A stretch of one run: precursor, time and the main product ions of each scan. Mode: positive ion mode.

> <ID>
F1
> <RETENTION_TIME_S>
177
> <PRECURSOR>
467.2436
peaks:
80.995 <108>
84.993 <77>
99.011 <397>
107.054 <105>
112.992 <163>
117.023 <190>
128.991 <89>
137.030 <94>
145.024 <228>
163.014 <160>
165.027 <82>
184.050 <150>
187.039 <105>
191.060 <137>
201.055 <142>
229.052 <154>
245.050 <586>
246.050 <100>
247.064 <171>
257.049 <220>
275.061 <999>
276.065 <150>
287.041 <86>
303.037 <966>
304.038 <238>
319.035 <96>
465.203 <101>
465.243 <118>
$$$$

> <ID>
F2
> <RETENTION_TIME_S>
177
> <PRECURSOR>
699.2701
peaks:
213.104 <39>
215.039 <40>
275.066 <38>
327.170 <37>
338.152 <32>
338.191 <48>
357.180 <111>
381.177 <34>
389.145 <32>
399.186 <42>
471.221 <38>
489.226 <198>
490.237 <53>
491.225 <38>
501.228 <65>
507.236 <306>
508.241 <72>
517.215 <42>
519.241 <999>
520.242 <215>
521.246 <68>
535.233 <34>
549.257 <37>
563.230 <624>
564.233 <180>
565.231 <54>
679.278 <51>
697.291 <360>
$$$$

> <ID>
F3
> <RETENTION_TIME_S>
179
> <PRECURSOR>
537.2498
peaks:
84.992 <14>
125.068 <14>
155.008 <15>
171.039 <42>
187.036 <48>
203.034 <14>
275.118 <14>
277.096 <15>
289.040 <16>
290.047 <20>
295.179 <27>
303.052 <16>
317.074 <22>
327.166 <102>
343.053 <18>
355.174 <15>
361.060 <18>
363.079 <126>
364.078 <21>
379.167 <16>
429.200 <41>
447.219 <18>
517.219 <17>
519.239 <279>
520.241 <83>
534.333 <18>
535.232 <317>
537.248 <999>
$$$$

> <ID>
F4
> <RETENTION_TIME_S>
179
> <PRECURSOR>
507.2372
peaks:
83.048 <26>
109.071 <22>
113.028 <42>
128.990 <19>
139.047 <22>
141.025 <36>
152.994 <24>
165.068 <27>
177.065 <23>
257.047 <24>
271.069 <24>
287.060 <19>
313.043 <31>
327.167 <110>
328.180 <18>
331.050 <26>
333.067 <182>
334.071 <34>
399.195 <36>
400.193 <20>
417.201 <18>
487.211 <91>
488.210 <30>
489.224 <352>
490.232 <78>
504.206 <32>
505.222 <999>
507.238 <593>
$$$$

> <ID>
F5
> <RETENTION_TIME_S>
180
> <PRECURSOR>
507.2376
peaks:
108.996 <8>
113.029 <9>
141.026 <19>
155.005 <9>
157.022 <15>
175.034 <18>
197.125 <9>
198.134 <8>
229.052 <7>
253.081 <6>
257.046 <9>
259.025 <9>
262.094 <10>
287.061 <8>
313.039 <12>
315.057 <8>
327.168 <84>
328.170 <23>
333.068 <79>
399.191 <29>
417.204 <7>
487.214 <23>
488.208 <6>
489.227 <182>
490.230 <48>
491.232 <10>
505.221 <252>
507.238 <999>
$$$$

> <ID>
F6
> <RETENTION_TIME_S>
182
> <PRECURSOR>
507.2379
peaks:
141.023 <9>
155.006 <9>
157.022 <10>
175.033 <17>
197.131 <21>
253.125 <10>
262.091 <15>
315.056 <7>
327.167 <67>
328.171 <12>
329.176 <6>
333.068 <42>
334.069 <7>
355.163 <7>
399.193 <22>
400.194 <6>
489.227 <109>
490.230 <29>
491.236 <6>
505.222 <27>
507.238 <999>
$$$$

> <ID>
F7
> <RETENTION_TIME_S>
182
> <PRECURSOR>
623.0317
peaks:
125.962 <37>
269.921 <44>
289.930 <51>
331.944 <109>
351.950 <66>
353.946 <37>
373.956 <47>
393.962 <187>
413.969 <126>
415.965 <112>
455.983 <189>
457.979 <56>
475.989 <183>
477.985 <320>
478.986 <46>
540.004 <883>
541.006 <105>
558.015 <315>
623.032 <999>
$$$$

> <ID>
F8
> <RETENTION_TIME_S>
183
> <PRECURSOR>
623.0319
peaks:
269.921 <43>
289.929 <53>
290.914 <39>
331.943 <105>
333.938 <38>
351.950 <75>
353.947 <44>
373.957 <46>
393.962 <188>
413.970 <131>
415.966 <120>
455.982 <183>
457.978 <55>
475.990 <205>
477.984 <357>
478.979 <36>
540.004 <858>
541.009 <105>
558.015 <291>
623.032 <999>
$$$$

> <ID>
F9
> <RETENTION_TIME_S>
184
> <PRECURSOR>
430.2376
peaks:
81.034 <18>
84.045 <19>
95.052 <17>
99.011 <60>
102.059 <35>
115.008 <107>
123.087 <135>
124.089 <20>
149.071 <12>
156.042 <12>
158.092 <12>
159.040 <352>
160.044 <25>
176.068 <43>
216.103 <999>
217.106 <103>
242.121 <51>
243.122 <11>
298.187 <19>
428.221 <11>
430.238 <128>
$$$$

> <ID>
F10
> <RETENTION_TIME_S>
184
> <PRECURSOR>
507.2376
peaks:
139.048 <9>
141.025 <29>
145.074 <7>
155.008 <9>
157.022 <13>
175.035 <17>
197.130 <18>
198.129 <7>
253.121 <6>
269.048 <13>
287.055 <8>
309.155 <6>
315.058 <17>
316.058 <7>
327.166 <107>
328.172 <14>
329.179 <9>
333.065 <34>
334.071 <7>
355.159 <8>
399.190 <57>
400.195 <20>
487.204 <8>
489.227 <245>
490.232 <49>
491.227 <20>
505.221 <43>
507.237 <999>
$$$$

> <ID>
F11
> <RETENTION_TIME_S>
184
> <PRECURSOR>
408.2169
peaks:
71.011 <52>
72.041 <48>
93.037 <63>
95.048 <42>
103.021 <43>
109.068 <121>
112.991 <55>
120.051 <72>
133.074 <49>
136.042 <66>
141.100 <779>
142.103 <90>
145.072 <42>
151.047 <51>
165.029 <41>
173.076 <55>
177.069 <64>
177.098 <47>
180.076 <44>
205.060 <72>
207.119 <55>
239.108 <41>
247.100 <55>
259.116 <62>
276.168 <999>
277.169 <81>
389.184 <42>
406.178 <117>
$$$$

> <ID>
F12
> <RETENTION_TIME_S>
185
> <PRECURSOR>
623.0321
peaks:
125.962 <43>
269.922 <34>
287.933 <36>
289.929 <64>
290.913 <43>
291.927 <40>
329.946 <35>
331.942 <114>
333.938 <41>
351.950 <67>
353.946 <39>
373.955 <40>
393.963 <224>
395.958 <49>
413.970 <127>
415.966 <133>
455.982 <188>
457.978 <56>
475.990 <194>
477.985 <338>
478.981 <35>
540.004 <893>
541.006 <92>
558.015 <307>
559.019 <40>
623.032 <999>
$$$$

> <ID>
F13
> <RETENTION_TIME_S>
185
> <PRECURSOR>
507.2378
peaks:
135.091 <6>
141.026 <24>
155.004 <14>
157.020 <24>
159.002 <6>
175.035 <20>
197.131 <20>
225.129 <8>
253.124 <9>
259.028 <8>
269.049 <14>
287.056 <6>
313.044 <7>
315.054 <14>
327.167 <133>
328.170 <22>
329.180 <11>
333.069 <62>
334.070 <7>
355.164 <13>
399.191 <56>
400.195 <19>
487.210 <13>
489.227 <203>
490.231 <63>
491.232 <10>
505.224 <39>
507.238 <999>
$$$$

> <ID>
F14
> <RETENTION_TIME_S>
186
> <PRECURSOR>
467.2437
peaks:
68.995 <108>
80.996 <121>
83.049 <152>
84.993 <90>
96.994 <96>
97.068 <86>
99.010 <376>
103.006 <79>
112.992 <102>
117.022 <205>
128.988 <68>
145.022 <129>
157.131 <69>
159.003 <90>
173.020 <71>
183.042 <74>
187.041 <73>
199.044 <74>
211.038 <93>
229.052 <159>
245.048 <314>
247.065 <316>
257.048 <172>
265.078 <71>
275.061 <999>
276.064 <156>
293.072 <71>
465.239 <97>
$$$$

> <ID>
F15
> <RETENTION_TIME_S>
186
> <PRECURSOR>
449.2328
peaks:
84.992 <49>
96.995 <23>
99.010 <46>
108.995 <30>
117.023 <29>
120.051 <20>
127.010 <23>
140.039 <24>
152.990 <20>
180.078 <20>
187.036 <21>
197.130 <28>
229.051 <21>
245.045 <42>
247.065 <67>
257.047 <35>
273.044 <48>
275.061 <151>
287.041 <999>
288.044 <205>
289.048 <28>
303.037 <331>
304.041 <61>
327.168 <75>
429.204 <83>
430.214 <31>
433.176 <22>
447.214 <528>
$$$$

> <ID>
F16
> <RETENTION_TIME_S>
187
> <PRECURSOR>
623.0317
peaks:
269.922 <44>
287.933 <36>
289.929 <65>
290.914 <41>
291.926 <36>
329.947 <43>
331.943 <118>
333.938 <36>
351.950 <90>
353.946 <44>
373.955 <36>
393.963 <204>
395.959 <39>
413.969 <142>
415.966 <119>
455.983 <175>
457.979 <59>
475.990 <202>
477.985 <336>
478.984 <40>
540.004 <940>
541.006 <111>
558.016 <308>
623.031 <999>
$$$$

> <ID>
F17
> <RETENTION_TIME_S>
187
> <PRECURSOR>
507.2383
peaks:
83.049 <94>
95.052 <156>
96.994 <89>
107.054 <119>
109.069 <319>
110.073 <86>
119.055 <275>
121.072 <202>
123.087 <73>
133.074 <129>
135.089 <453>
137.068 <123>
149.106 <81>
151.085 <109>
151.121 <147>
175.033 <95>
175.125 <475>
193.137 <820>
194.141 <185>
211.149 <999>
212.153 <136>
279.106 <69>
323.132 <72>
333.068 <138>
347.066 <197>
489.232 <104>
505.225 <423>
507.238 <844>
$$$$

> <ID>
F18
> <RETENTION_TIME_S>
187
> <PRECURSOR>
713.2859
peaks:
197.130 <23>
368.205 <28>
369.177 <52>
383.198 <23>
385.179 <38>
401.175 <29>
403.189 <168>
404.190 <27>
489.225 <96>
505.230 <39>
507.235 <271>
508.240 <76>
509.238 <28>
519.244 <33>
549.245 <27>
550.250 <25>
561.214 <82>
562.225 <23>
577.241 <30>
593.239 <47>
607.257 <82>
608.264 <27>
695.270 <79>
696.273 <28>
710.266 <44>
710.313 <31>
711.271 <301>
713.286 <999>
$$$$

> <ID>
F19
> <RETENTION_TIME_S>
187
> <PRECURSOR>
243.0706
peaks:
103.022 <34>
116.020 <46>
118.038 <53>
130.035 <86>
145.050 <260>
157.035 <33>
170.047 <305>
172.063 <999>
173.065 <146>
198.045 <442>
198.164 <56>
199.048 <57>
200.060 <76>
201.064 <36>
216.057 <388>
217.062 <63>
243.070 <424>
$$$$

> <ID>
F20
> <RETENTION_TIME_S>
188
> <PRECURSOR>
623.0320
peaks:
269.921 <46>
274.916 <37>
287.934 <46>
289.930 <75>
290.914 <39>
291.925 <47>
331.943 <102>
351.950 <91>
353.945 <45>
373.955 <46>
393.963 <239>
395.960 <55>
413.970 <149>
415.966 <137>
455.982 <207>
457.978 <63>
475.989 <204>
477.985 <406>
478.982 <45>
540.004 <986>
541.007 <116>
558.015 <333>
623.032 <999>
$$$$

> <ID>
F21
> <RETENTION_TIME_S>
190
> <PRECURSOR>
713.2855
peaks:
141.026 <21>
159.002 <20>
185.108 <23>
267.106 <21>
333.073 <19>
356.124 <27>
363.105 <21>
385.162 <27>
399.158 <19>
400.179 <21>
401.170 <23>
403.186 <119>
413.141 <19>
431.183 <26>
489.235 <64>
507.241 <180>
508.243 <54>
515.292 <20>
519.241 <21>
535.236 <23>
561.242 <23>
562.211 <30>
577.243 <29>
605.228 <21>
695.285 <53>
710.290 <36>
711.270 <102>
713.285 <999>
$$$$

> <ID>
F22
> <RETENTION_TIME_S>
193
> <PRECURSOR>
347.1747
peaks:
83.050 <95>
105.038 <146>
119.056 <104>
131.058 <118>
133.039 <113>
145.037 <97>
145.074 <205>
159.054 <316>
185.074 <108>
195.096 <149>
197.074 <106>
199.090 <103>
203.085 <334>
216.097 <92>
223.092 <155>
225.109 <226>
235.095 <119>
236.103 <151>
237.109 <318>
250.117 <217>
255.118 <93>
265.143 <975>
266.147 <220>
283.124 <226>
283.156 <999>
284.158 <264>
311.152 <562>
329.161 <212>
$$$$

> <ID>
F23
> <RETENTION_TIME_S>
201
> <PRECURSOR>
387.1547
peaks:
93.034 <73>
109.031 <51>
120.048 <73>
141.075 <51>
192.079 <71>
211.121 <78>
229.010 <49>
267.110 <52>
267.133 <50>
343.152 <45>
385.147 <91>
385.201 <64>
385.247 <60>
385.284 <132>
387.154 <999>
$$$$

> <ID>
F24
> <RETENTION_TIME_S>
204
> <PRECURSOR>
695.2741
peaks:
116.045 <40>
139.048 <55>
152.009 <39>
305.124 <54>
347.174 <38>
349.183 <43>
355.147 <38>
385.174 <100>
397.180 <46>
413.176 <61>
515.205 <46>
531.236 <73>
533.310 <44>
549.262 <89>
550.236 <34>
677.272 <91>
678.269 <83>
693.266 <93>
693.320 <58>
693.416 <59>
695.275 <999>
$$$$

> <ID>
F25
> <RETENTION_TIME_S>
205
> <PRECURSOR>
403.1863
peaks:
83.046 <59>
107.055 <76>
135.053 <59>
161.070 <52>
165.023 <50>
169.082 <64>
173.018 <999>
179.059 <76>
179.119 <105>
180.121 <64>
187.086 <60>
223.125 <58>
225.127 <79>
227.121 <50>
229.013 <408>
230.017 <83>
245.092 <55>
253.122 <126>
323.179 <66>
359.195 <121>
401.198 <133>
$$$$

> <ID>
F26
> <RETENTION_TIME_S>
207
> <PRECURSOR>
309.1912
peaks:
95.051 <76>
107.053 <78>
109.034 <58>
109.070 <87>
121.071 <63>
131.056 <69>
133.035 <84>
145.076 <83>
149.072 <54>
161.110 <61>
182.066 <63>
208.078 <63>
229.141 <71>
245.104 <55>
291.183 <59>
292.213 <78>
293.148 <174>
307.138 <137>
309.192 <999>
$$$$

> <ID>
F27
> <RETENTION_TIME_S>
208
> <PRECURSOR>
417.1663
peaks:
79.017 <23>
97.030 <24>
105.037 <24>
109.067 <26>
119.055 <45>
140.041 <21>
147.090 <31>
153.100 <28>
159.002 <88>
159.091 <31>
163.049 <22>
191.080 <22>
211.110 <95>
229.013 <273>
233.092 <22>
273.124 <20>
281.120 <70>
292.151 <21>
299.133 <45>
329.142 <26>
357.127 <21>
357.189 <36>
369.138 <20>
371.156 <68>
399.152 <36>
415.153 <29>
415.205 <33>
417.166 <999>
$$$$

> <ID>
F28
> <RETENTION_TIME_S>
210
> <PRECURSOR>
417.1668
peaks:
163.049 <57>
169.074 <46>
187.088 <47>
197.112 <52>
211.093 <53>
225.073 <50>
229.012 <55>
229.105 <48>
232.115 <46>
247.109 <51>
249.127 <56>
261.040 <84>
288.170 <72>
303.140 <54>
399.238 <51>
401.180 <73>
414.218 <73>
415.209 <86>
417.167 <999>
$$$$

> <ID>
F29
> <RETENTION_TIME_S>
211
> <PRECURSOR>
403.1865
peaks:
83.049 <35>
95.051 <23>
128.988 <10>
159.001 <95>
159.058 <16>
159.091 <13>
163.085 <12>
171.090 <11>
197.129 <25>
198.132 <11>
229.013 <320>
230.014 <19>
231.021 <13>
233.095 <12>
243.117 <15>
251.111 <10>
269.159 <12>
277.171 <11>
285.154 <29>
297.154 <53>
299.155 <14>
315.164 <14>
357.175 <52>
358.183 <11>
400.277 <15>
401.170 <130>
401.281 <20>
403.185 <999>
$$$$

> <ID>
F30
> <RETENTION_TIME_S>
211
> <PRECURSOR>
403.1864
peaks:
83.049 <10>
97.067 <9>
107.051 <8>
115.927 <8>
147.089 <8>
159.001 <140>
160.004 <8>
171.093 <9>
197.129 <34>
225.127 <9>
229.013 <349>
229.095 <10>
230.018 <19>
233.090 <8>
237.124 <8>
247.101 <13>
249.134 <8>
269.153 <10>
285.155 <16>
297.151 <15>
315.161 <16>
341.142 <8>
341.182 <11>
357.183 <42>
358.187 <10>
401.170 <200>
401.282 <8>
403.186 <999>
$$$$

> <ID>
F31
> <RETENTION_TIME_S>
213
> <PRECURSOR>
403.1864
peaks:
83.050 <29>
86.061 <12>
121.071 <22>
143.057 <16>
157.076 <11>
159.002 <135>
159.090 <10>
163.087 <14>
167.044 <10>
173.019 <9>
197.131 <36>
227.131 <14>
229.014 <305>
230.024 <9>
234.103 <14>
237.063 <9>
247.107 <10>
281.119 <15>
283.140 <12>
285.149 <22>
305.117 <17>
357.178 <53>
387.220 <11>
400.265 <15>
401.170 <251>
401.287 <12>
403.187 <999>
$$$$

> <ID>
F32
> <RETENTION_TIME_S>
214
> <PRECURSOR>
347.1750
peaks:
107.054 <60>
131.057 <35>
145.039 <37>
145.074 <89>
159.055 <302>
160.058 <45>
161.035 <232>
161.071 <57>
169.078 <91>
171.057 <99>
172.065 <34>
173.072 <96>
185.073 <91>
187.054 <33>
187.090 <117>
188.061 <34>
199.092 <33>
201.070 <999>
202.074 <114>
213.072 <148>
219.082 <106>
227.089 <324>
228.091 <43>
241.143 <44>
265.144 <106>
283.157 <100>
329.164 <155>
330.165 <29>
$$$$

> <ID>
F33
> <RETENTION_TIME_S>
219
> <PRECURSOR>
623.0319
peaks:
125.962 <37>
269.923 <41>
287.934 <45>
289.929 <69>
290.914 <41>
291.924 <41>
329.946 <39>
331.942 <120>
333.938 <39>
351.949 <85>
353.946 <49>
373.956 <40>
393.963 <241>
413.970 <143>
415.966 <152>
455.982 <189>
457.978 <53>
475.989 <209>
477.985 <380>
478.985 <44>
540.004 <927>
541.008 <93>
558.015 <329>
559.018 <40>
623.032 <999>
$$$$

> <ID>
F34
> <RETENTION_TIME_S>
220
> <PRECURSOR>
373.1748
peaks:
83.051 <23>
95.051 <23>
105.035 <20>
109.069 <39>
110.973 <30>
119.057 <31>
121.071 <23>
123.051 <37>
125.032 <20>
128.986 <81>
135.088 <22>
165.030 <33>
177.065 <25>
197.128 <99>
198.130 <21>
199.000 <303>
200.004 <20>
217.014 <26>
247.918 <23>
267.144 <20>
267.926 <22>
285.150 <20>
327.167 <53>
357.152 <21>
357.191 <25>
371.159 <50>
371.185 <54>
373.174 <999>
$$$$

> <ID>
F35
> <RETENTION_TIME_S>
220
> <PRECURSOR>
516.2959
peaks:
107.052 <78>
121.071 <91>
125.994 <276>
145.072 <134>
147.976 <83>
161.109 <89>
185.110 <70>
187.125 <73>
203.123 <115>
205.101 <79>
208.043 <999>
213.142 <82>
227.127 <79>
229.100 <73>
255.195 <109>
263.162 <87>
319.229 <132>
337.240 <444>
338.247 <115>
437.300 <72>
453.290 <74>
462.260 <456>
463.270 <159>
469.294 <73>
513.277 <125>
513.312 <107>
514.302 <117>
516.301 <79>
$$$$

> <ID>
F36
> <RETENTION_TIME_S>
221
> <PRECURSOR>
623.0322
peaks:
125.962 <37>
269.923 <38>
287.934 <55>
289.929 <70>
290.913 <45>
291.926 <36>
329.947 <39>
331.942 <114>
333.940 <39>
351.949 <91>
353.945 <45>
373.954 <37>
393.962 <209>
395.958 <45>
413.971 <123>
415.965 <128>
417.203 <39>
455.982 <180>
457.980 <65>
475.990 <202>
477.984 <349>
540.003 <907>
541.005 <90>
558.015 <303>
559.018 <35>
623.032 <999>
$$$$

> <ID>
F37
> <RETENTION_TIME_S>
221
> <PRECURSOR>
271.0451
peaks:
91.018 <8>
119.019 <38>
120.024 <5>
120.998 <14>
145.001 <16>
152.992 <141>
153.996 <10>
163.014 <15>
171.005 <10>
187.016 <6>
197.042 <6>
225.036 <11>
229.031 <10>
243.053 <16>
271.045 <999>
$$$$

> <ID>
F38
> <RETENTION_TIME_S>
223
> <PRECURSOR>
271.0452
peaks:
91.020 <9>
119.019 <48>
120.998 <15>
145.001 <17>
152.993 <154>
153.996 <14>
163.014 <14>
171.005 <10>
187.020 <5>
225.037 <7>
229.032 <8>
243.050 <13>
271.045 <999>
$$$$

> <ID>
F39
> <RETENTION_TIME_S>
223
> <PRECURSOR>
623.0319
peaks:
269.922 <35>
289.930 <37>
331.943 <93>
351.949 <71>
393.963 <159>
413.970 <103>
415.966 <113>
455.983 <150>
457.978 <47>
475.989 <181>
477.985 <354>
478.986 <35>
540.004 <901>
541.006 <94>
558.015 <279>
623.033 <999>
$$$$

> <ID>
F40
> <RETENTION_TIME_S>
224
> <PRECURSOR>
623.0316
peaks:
269.922 <42>
289.930 <52>
291.926 <41>
331.943 <101>
351.949 <64>
353.945 <40>
393.963 <189>
413.970 <122>
415.965 <125>
455.983 <175>
457.979 <60>
475.990 <188>
477.985 <359>
540.004 <880>
541.006 <81>
558.015 <292>
623.032 <999>
$$$$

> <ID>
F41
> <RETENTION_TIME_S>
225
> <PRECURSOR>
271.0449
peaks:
95.053 <12>
119.019 <45>
121.000 <32>
145.002 <12>
152.993 <135>
153.997 <11>
163.015 <13>
167.009 <39>
171.007 <12>
174.073 <8>
243.049 <26>
271.045 <999>
$$$$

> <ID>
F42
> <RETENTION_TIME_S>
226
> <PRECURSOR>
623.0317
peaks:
289.929 <49>
331.941 <93>
351.949 <76>
353.946 <45>
393.962 <169>
413.971 <115>
415.964 <100>
455.983 <172>
457.977 <52>
475.988 <177>
477.984 <329>
540.004 <865>
541.005 <93>
558.014 <280>
623.032 <999>
$$$$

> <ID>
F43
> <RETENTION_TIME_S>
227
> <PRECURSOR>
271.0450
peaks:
91.020 <29>
97.066 <26>
100.044 <39>
109.068 <26>
119.019 <53>
123.048 <24>
152.992 <179>
160.070 <26>
167.009 <80>
179.060 <24>
225.041 <35>
243.050 <26>
271.046 <999>
$$$$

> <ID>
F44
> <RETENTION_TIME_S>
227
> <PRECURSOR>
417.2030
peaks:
97.065 <50>
107.052 <73>
109.031 <48>
109.070 <74>
123.084 <63>
130.062 <60>
143.003 <91>
151.047 <51>
161.106 <61>
165.103 <56>
175.090 <61>
181.064 <50>
185.109 <59>
201.143 <49>
209.116 <52>
225.139 <48>
297.156 <141>
317.162 <61>
415.192 <84>
415.234 <103>
415.277 <58>
417.205 <999>
$$$$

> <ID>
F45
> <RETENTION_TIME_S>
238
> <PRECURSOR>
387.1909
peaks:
81.032 <22>
91.017 <21>
109.072 <35>
111.049 <23>
131.057 <22>
147.056 <20>
148.995 <23>
173.075 <20>
185.074 <27>
187.089 <21>
313.164 <32>
371.210 <32>
385.173 <134>
387.191 <999>
$$$$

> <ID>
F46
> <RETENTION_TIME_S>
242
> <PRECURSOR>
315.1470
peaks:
105.036 <21>
131.059 <17>
143.058 <23>
145.038 <65>
149.071 <31>
157.040 <101>
159.055 <68>
171.056 <123>
172.060 <17>
173.037 <40>
175.088 <17>
187.053 <999>
188.056 <128>
197.113 <24>
199.055 <167>
200.058 <23>
203.084 <36>
209.110 <28>
211.094 <19>
213.071 <247>
214.077 <23>
225.109 <27>
227.123 <50>
251.128 <18>
269.138 <51>
269.172 <26>
270.140 <19>
315.146 <41>
$$$$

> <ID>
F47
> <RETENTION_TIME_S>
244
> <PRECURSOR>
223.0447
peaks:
73.008 <65>
91.023 <46>
96.993 <45>
108.995 <82>
119.057 <45>
132.985 <67>
151.000 <64>
169.010 <50>
180.959 <51>
190.980 <755>
191.979 <202>
192.974 <62>
196.957 <90>
198.973 <54>
207.012 <661>
208.014 <87>
208.992 <999>
209.994 <121>
210.989 <66>
214.963 <55>
$$$$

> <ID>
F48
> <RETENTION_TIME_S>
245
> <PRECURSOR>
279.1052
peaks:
94.969 <16>
105.038 <18>
121.037 <12>
122.967 <14>
128.034 <24>
129.042 <27>
154.050 <13>
171.012 <15>
173.027 <113>
174.032 <12>
183.016 <20>
201.026 <999>
202.030 <130>
203.034 <12>
219.038 <821>
220.043 <68>
$$$$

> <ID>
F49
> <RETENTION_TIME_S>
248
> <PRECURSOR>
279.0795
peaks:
91.022 <15>
93.035 <18>
105.037 <24>
119.054 <22>
154.050 <29>
173.028 <138>
174.032 <34>
185.029 <14>
201.025 <999>
202.030 <110>
219.038 <707>
220.042 <61>
277.124 <16>
279.080 <704>
$$$$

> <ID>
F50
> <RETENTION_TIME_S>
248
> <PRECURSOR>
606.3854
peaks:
83.049 <45>
109.069 <42>
121.071 <50>
123.088 <35>
127.043 <38>
133.073 <47>
145.074 <48>
147.091 <43>
175.092 <34>
188.076 <49>
209.097 <32>
215.158 <39>
285.246 <150>
303.254 <225>
304.259 <59>
321.270 <86>
387.130 <32>
456.323 <99>
472.284 <41>
474.340 <693>
475.342 <356>
476.346 <40>
603.230 <32>
603.314 <33>
604.237 <36>
604.315 <47>
604.353 <73>
606.385 <999>
$$$$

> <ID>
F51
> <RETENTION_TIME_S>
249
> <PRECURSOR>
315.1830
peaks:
91.020 <92>
119.017 <87>
119.055 <63>
125.067 <41>
131.056 <45>
133.073 <59>
135.090 <43>
143.055 <46>
145.075 <94>
147.054 <999>
147.090 <47>
148.057 <115>
149.069 <149>
155.058 <85>
159.054 <56>
159.092 <41>
161.071 <42>
163.087 <95>
171.059 <39>
175.087 <47>
187.089 <76>
189.105 <48>
197.112 <60>
211.127 <97>
215.120 <59>
239.130 <37>
253.176 <48>
271.194 <50>
$$$$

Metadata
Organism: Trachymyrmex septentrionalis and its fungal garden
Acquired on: impact HD
Study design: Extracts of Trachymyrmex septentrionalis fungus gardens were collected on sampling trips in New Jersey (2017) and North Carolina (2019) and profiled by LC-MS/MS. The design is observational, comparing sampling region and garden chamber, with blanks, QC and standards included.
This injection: extract: dichloromethane:methanol 2:1; latitude and longitude as deposited: 34.59 N, 78.45 W; material: fungus garden
Data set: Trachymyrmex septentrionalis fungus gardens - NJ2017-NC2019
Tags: Trachymyrmex septentrionalis, Fungus garden, Fungus-growing ants
